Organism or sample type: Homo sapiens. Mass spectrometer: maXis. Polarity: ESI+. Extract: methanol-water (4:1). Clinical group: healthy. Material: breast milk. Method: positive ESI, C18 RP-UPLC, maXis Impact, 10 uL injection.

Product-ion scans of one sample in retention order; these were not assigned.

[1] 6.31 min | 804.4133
188.093 : 12 / 220.040 : 17 / 339.289 : 100 / 340.293 : 26 / 540.307 : 28 / 541.308 : 15 / 558.318 : 83 / 559.329 : 32 / 588.329 : 26 / 768.387 : 12

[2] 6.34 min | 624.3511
337.272 : 6 / 393.973 : 3 / 415.974 : 3 / 455.988 : 3 / 475.991 : 3 / 477.989 : 5 / 540.006 : 14 / 558.016 : 4 / 570.318 : 3 / 622.028 : 100

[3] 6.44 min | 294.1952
112.994 : 9 / 131.002 : 35 / 149.014 : 31 / 167.023 : 46 / 223.051 : 22 / 239.133 : 23 / 257.145 : 26 / 257.208 : 11 / 275.152 : 100 / 276.155 : 11

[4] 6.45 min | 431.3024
131.003 : 43 / 149.012 : 48 / 167.024 : 66 / 203.111 : 48 / 223.050 : 100 / 275.153 : 89 / 293.164 : 38 / 294.195 : 31 / 331.178 : 71 / 349.192 : 72

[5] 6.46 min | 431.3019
131.002 : 31 / 149.012 : 42 / 167.023 : 60 / 203.111 : 46 / 223.049 : 100 / 275.153 : 86 / 293.162 : 37 / 294.196 : 30 / 331.180 : 66 / 349.190 : 80

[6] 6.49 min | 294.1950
95.084 : 8 / 112.991 : 11 / 131.002 : 36 / 149.012 : 46 / 167.021 : 47 / 223.052 : 18 / 239.132 : 14 / 257.143 : 37 / 257.211 : 9 / 275.153 : 100

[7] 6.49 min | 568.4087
203.111 : 13 / 223.051 : 5 / 275.153 : 6 / 293.210 : 4 / 294.195 : 24 / 294.697 : 5 / 297.203 : 100 / 298.207 : 5 / 331.180 : 10 / 349.191 : 12

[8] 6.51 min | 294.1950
93.075 : 16 / 112.992 : 17 / 131.001 : 35 / 149.012 : 38 / 167.025 : 38 / 239.133 : 26 / 257.143 : 39 / 258.143 : 17 / 275.155 : 100 / 276.160 : 28

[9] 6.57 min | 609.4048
315.198 : 7 / 317.179 : 17 / 318.181 : 7 / 335.190 : 80 / 336.194 : 14 / 337.102 : 11 / 339.289 : 7 / 353.200 : 100 / 354.201 : 15 / 591.390 : 7

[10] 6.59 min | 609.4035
313.273 : 9 / 317.174 : 17 / 335.190 : 76 / 336.190 : 23 / 337.109 : 22 / 339.284 : 7 / 353.200 : 100 / 354.205 : 15 / 355.216 : 10 / 609.398 : 9

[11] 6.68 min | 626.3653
136.076 : 15 / 154.089 : 17 / 172.097 : 17 / 190.105 : 12 / 234.050 : 16 / 339.290 : 100 / 340.292 : 19 / 554.317 : 13 / 623.031 : 74 / 624.032 : 26

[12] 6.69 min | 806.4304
152.072 : 14 / 188.091 : 16 / 220.036 : 11 / 341.305 : 89 / 342.309 : 16 / 542.323 : 28 / 560.336 : 100 / 561.337 : 33 / 590.341 : 16 / 806.428 : 12

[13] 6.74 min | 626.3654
234.053 : 5 / 337.201 : 6 / 339.286 : 35 / 477.004 : 6 / 541.000 : 12 / 554.317 : 5 / 572.331 : 10 / 573.329 : 5 / 623.031 : 100 / 624.034 : 25

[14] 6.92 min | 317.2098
164.978 : 3 / 215.091 : 4 / 219.178 : 3 / 239.132 : 12 / 257.142 : 20 / 275.153 : 100 / 276.159 : 10 / 293.163 : 35 / 294.166 : 8 / 311.173 : 6

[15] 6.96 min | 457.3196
239.132 : 14 / 257.142 : 23 / 258.147 : 4 / 275.153 : 100 / 276.156 : 14 / 277.186 : 6 / 278.186 : 2 / 293.164 : 45 / 294.168 : 6 / 311.173 : 8

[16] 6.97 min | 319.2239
153.008 : 7 / 239.133 : 23 / 240.134 : 6 / 257.142 : 20 / 275.153 : 74 / 276.154 : 24 / 293.162 : 48 / 294.169 : 14 / 311.167 : 8 / 319.223 : 100

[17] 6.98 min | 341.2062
100.959 : 5 / 116.971 : 6 / 130.998 : 6 / 174.990 : 10 / 239.137 : 6 / 257.138 : 11 / 275.154 : 57 / 276.160 : 7 / 293.165 : 14 / 341.207 : 100

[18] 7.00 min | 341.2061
125.987 : 8 / 191.001 : 8 / 227.081 : 10 / 239.135 : 11 / 257.141 : 11 / 275.153 : 78 / 276.152 : 9 / 281.244 : 15 / 293.167 : 26 / 341.208 : 100

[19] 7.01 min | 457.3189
239.131 : 12 / 240.134 : 5 / 257.141 : 18 / 258.145 : 5 / 275.152 : 100 / 276.156 : 14 / 277.184 : 7 / 293.163 : 48 / 294.167 : 6 / 311.175 : 4

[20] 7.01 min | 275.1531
95.070 : 2 / 117.008 : 3 / 231.105 : 3 / 239.131 : 12 / 240.135 : 3 / 257.144 : 22 / 257.189 : 2 / 258.146 : 3 / 259.150 : 2 / 275.152 : 100

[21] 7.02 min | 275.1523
146.998 : 3 / 175.026 : 4 / 213.171 : 2 / 233.108 : 3 / 239.134 : 29 / 240.132 : 3 / 241.164 : 3 / 257.142 : 39 / 258.145 : 4 / 275.153 : 100

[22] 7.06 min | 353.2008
221.089 : 11 / 229.066 : 11 / 253.058 : 15 / 257.105 : 22 / 275.154 : 13 / 291.125 : 12 / 293.158 : 19 / 335.187 : 40 / 349.147 : 11 / 353.202 : 100

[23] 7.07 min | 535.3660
253.111 : 5 / 259.122 : 3 / 273.111 : 3 / 291.124 : 9 / 335.190 : 25 / 336.190 : 6 / 353.200 : 100 / 354.204 : 15 / 371.209 : 16 / 372.211 : 4

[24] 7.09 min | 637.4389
275.154 : 19 / 293.163 : 6 / 335.190 : 15 / 337.103 : 5 / 341.207 : 100 / 342.207 : 31 / 353.200 : 43 / 371.201 : 5 / 372.214 : 5 / 401.220 : 6

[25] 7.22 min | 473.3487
149.011 : 30 / 167.023 : 52 / 217.127 : 77 / 223.050 : 95 / 267.166 : 33 / 285.174 : 46 / 303.184 : 100 / 322.225 : 65 / 359.210 : 77 / 377.221 : 63

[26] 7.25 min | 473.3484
149.012 : 30 / 167.023 : 45 / 217.127 : 50 / 223.049 : 96 / 285.175 : 28 / 303.184 : 100 / 322.226 : 50 / 322.729 : 21 / 359.210 : 72 / 377.222 : 60

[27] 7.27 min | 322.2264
95.089 : 12 / 131.000 : 17 / 149.011 : 28 / 167.024 : 39 / 223.050 : 22 / 267.163 : 20 / 285.172 : 39 / 285.244 : 17 / 303.185 : 100 / 304.186 : 11

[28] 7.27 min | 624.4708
217.128 : 9 / 223.049 : 7 / 322.226 : 30 / 322.726 : 12 / 325.235 : 98 / 326.237 : 7 / 359.210 : 8 / 377.221 : 6 / 540.008 : 12 / 622.029 : 100

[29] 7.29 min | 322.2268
95.086 : 24 / 112.030 : 16 / 131.001 : 23 / 149.013 : 13 / 167.024 : 37 / 223.046 : 41 / 267.165 : 23 / 285.173 : 43 / 303.184 : 100 / 304.187 : 30

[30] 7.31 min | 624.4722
217.128 : 11 / 303.187 : 4 / 322.226 : 25 / 322.728 : 9 / 325.235 : 92 / 326.237 : 6 / 359.211 : 6 / 477.991 : 5 / 540.006 : 14 / 622.029 : 100

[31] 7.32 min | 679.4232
267.167 : 12 / 285.174 : 26 / 303.186 : 100 / 304.186 : 13 / 321.195 : 19 / 341.199 : 21 / 359.210 : 43 / 375.251 : 20 / 377.222 : 12 / 569.408 : 24

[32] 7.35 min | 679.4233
267.164 : 21 / 285.173 : 36 / 303.185 : 100 / 304.187 : 22 / 321.195 : 22 / 341.199 : 28 / 359.211 : 55 / 375.250 : 31 / 377.217 : 26 / 569.408 : 29

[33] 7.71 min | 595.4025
313.271 : 10 / 317.179 : 82 / 318.184 : 13 / 319.179 : 4 / 335.189 : 100 / 336.193 : 22 / 337.165 : 3 / 337.196 : 4 / 339.290 : 4

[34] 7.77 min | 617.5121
184.074 : 23 / 313.272 : 11 / 317.178 : 16 / 335.191 : 26 / 337.206 : 24 / 341.180 : 76 / 477.987 : 12 / 540.008 : 44 / 558.014 : 22 / 617.515 : 100

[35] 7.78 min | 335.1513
130.998 : 43 / 140.987 : 50 / 153.992 : 40 / 160.996 : 41 / 165.023 : 37 / 185.010 : 24 / 187.007 : 28 / 189.007 : 26 / 317.178 : 100 / 318.188 : 29

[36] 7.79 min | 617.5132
184.074 : 100 / 317.177 : 18 / 335.185 : 9 / 337.206 : 16 / 341.179 : 30 / 393.965 : 11 / 475.992 : 15 / 477.992 : 13 / 540.004 : 24 / 617.511 : 85

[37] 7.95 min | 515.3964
112.030 : 22 / 223.050 : 74 / 231.142 : 57 / 295.198 : 31 / 313.208 : 25 / 331.215 : 100 / 350.257 : 73 / 350.759 : 27 / 387.241 : 62 / 405.253 : 35

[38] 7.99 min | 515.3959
131.002 : 24 / 149.013 : 38 / 167.023 : 38 / 223.048 : 57 / 231.143 : 46 / 295.196 : 26 / 313.208 : 32 / 331.215 : 100 / 350.258 : 73 / 387.241 : 52

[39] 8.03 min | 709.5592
184.075 : 3 / 353.266 : 100 / 354.271 : 19 / 355.272 : 3 / 363.262 : 2 / 363.770 : 2 / 377.265 : 2 / 379.282 : 78 / 380.287 : 15 / 381.288 : 2

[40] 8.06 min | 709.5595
184.074 : 12 / 353.267 : 100 / 354.270 : 19 / 377.268 : 5 / 379.283 : 75 / 380.286 : 25 / 381.288 : 4

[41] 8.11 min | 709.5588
353.266 : 37 / 354.270 : 7 / 379.282 : 100 / 380.285 : 22

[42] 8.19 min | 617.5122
313.276 : 7 / 314.278 : 8 / 335.168 : 22 / 336.169 : 9 / 337.162 : 14 / 339.289 : 7 / 393.966 : 9 / 477.983 : 7 / 540.005 : 13 / 617.510 : 100

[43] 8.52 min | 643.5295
184.073 : 10 / 189.002 : 1 / 247.238 : 1 / 252.268 : 1 / 305.248 : 2 / 339.292 : 8 / 340.297 : 2 / 361.274 : 4 / 604.545 : 1 / 643.529 : 100

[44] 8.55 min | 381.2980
131.001 : 41 / 170.995 : 41 / 174.992 : 51 / 181.053 : 35 / 185.012 : 65 / 187.006 : 40 / 189.006 : 100 / 191.002 : 37 / 199.029 : 34 / 203.023 : 41

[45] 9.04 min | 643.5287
95.098 : 7 / 111.120 : 9 / 253.143 : 8 / 318.914 : 8 / 339.285 : 14 / 340.289 : 10 / 354.239 : 6 / 641.419 : 12 / 641.936 : 11 / 643.528 : 100

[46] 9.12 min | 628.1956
223.063 : 56 / 225.045 : 26 / 281.054 : 13 / 285.009 : 37 / 299.063 : 54 / 300.061 : 20 / 303.023 : 13 / 355.071 : 100 / 356.070 : 19 / 359.030 : 26

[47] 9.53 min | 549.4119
173.013 : 6 / 177.110 : 7 / 257.215 : 9 / 265.180 : 27 / 266.188 : 14 / 282.281 : 26 / 295.268 : 7 / 296.257 : 18 / 494.019 : 7 / 549.408 : 100

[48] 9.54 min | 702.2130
184.074 : 92 / 223.064 : 39 / 225.044 : 40 / 285.011 : 30 / 299.061 : 73 / 355.071 : 100 / 356.072 : 28 / 359.028 : 60 / 371.103 : 29 / 429.090 : 27

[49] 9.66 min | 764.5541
115.074 : 6 / 157.119 : 7 / 164.010 : 8 / 175.132 : 14 / 184.074 : 100 / 185.081 : 8 / 186.078 : 9 / 625.520 : 14 / 761.577 : 9 / 761.667 : 7

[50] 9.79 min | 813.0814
157.126 : 17 / 175.135 : 30 / 184.072 : 100 / 389.248 : 16 / 447.287 : 17 / 561.369 : 11 / 563.368 : 14 / 621.421 : 28 / 679.465 : 17 / 737.494 : 11

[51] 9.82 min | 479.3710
123.119 : 21 / 133.102 : 21 / 158.155 : 19 / 223.060 : 20 / 224.201 : 17 / 253.044 : 16 / 256.258 : 19 / 284.299 : 17 / 364.173 : 16 / 479.375 : 100

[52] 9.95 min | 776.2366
223.066 : 32 / 285.009 : 25 / 299.063 : 47 / 355.071 : 100 / 356.068 : 35 / 357.068 : 23 / 359.031 : 44 / 360.031 : 19 / 371.100 : 29 / 429.087 : 25

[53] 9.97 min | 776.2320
223.063 : 34 / 225.042 : 20 / 285.009 : 14 / 299.062 : 52 / 355.072 : 100 / 356.072 : 27 / 357.069 : 14 / 359.028 : 45 / 371.105 : 28 / 429.090 : 16

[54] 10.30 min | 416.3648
123.082 : 3 / 150.068 : 27 / 151.075 : 100 / 152.081 : 11 / 163.076 : 4 / 177.093 : 5 / 191.109 : 32 / 205.123 : 3 / 206.125 : 3 / 416.367 : 21

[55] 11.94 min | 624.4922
148.123 : 2 / 331.955 : 4 / 351.961 : 2 / 455.988 : 5 / 475.997 : 4 / 478.009 : 2 / 478.996 : 2 / 540.010 : 11 / 577.517 : 2 / 622.030 : 100

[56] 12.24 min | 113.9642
79.927 : 45 / 100.957 : 100 / 103.951 : 60
